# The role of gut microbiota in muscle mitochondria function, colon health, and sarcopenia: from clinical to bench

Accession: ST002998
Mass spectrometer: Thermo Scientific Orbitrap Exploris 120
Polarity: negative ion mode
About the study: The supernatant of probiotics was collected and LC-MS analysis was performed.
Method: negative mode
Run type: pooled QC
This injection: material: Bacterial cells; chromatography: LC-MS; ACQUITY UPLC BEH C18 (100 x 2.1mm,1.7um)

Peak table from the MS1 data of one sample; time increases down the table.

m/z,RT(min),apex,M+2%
346.1,2.34,1.1e6,-
411.2,2.34,1.0e6,-
244.1,2.34,7.2e5,-
192.0,2.34,3.0e5,-
214.1,2.34,2.5e5,-
278.1,2.34,2.3e5,-
447.2,2.34,2.0e5,-
167.1,2.34,1.9e5,-
371.2,2.34,1.9e5,-
382.1,2.34,1.7e5,-
248.1,2.34,1.1e5,-
253.1,2.34,1.1e5,-
103.0,2.35,2.5e6,-
216.9,2.35,1.8e6,-
305.9,2.35,1.2e6,-
350.2,2.35,5.7e5,-
343.1,2.35,3.9e5,-
200.1,2.35,3.9e5,-
399.2,2.35,3.0e5,-
218.9,2.35,3.0e5,-
568.3,2.35,2.4e5,-
114.0,2.35,1.9e5,-
159.0,2.35,1.6e5,-
123.1,2.35,1.3e5,-
653.4,2.36,1.5e6,-
389.2,2.36,9.8e5,-
364.1,2.36,8.3e5,-
170.1,2.36,8.2e5,-
199.1,2.36,7.5e5,-
503.2,2.36,5.8e5,-
254.1,2.36,4.7e5,-
536.3,2.36,3.1e5,-
474.2,2.36,1.3e5,-
145.0,2.36,1.2e5,-
168.1,2.36,9.1e4,-
558.3,2.37,1.0e6,-
176.0,2.37,7.3e5,-
457.2,2.37,4.4e5,-
643.4,2.37,3.7e5,-
528.3,2.37,3.5e5,-
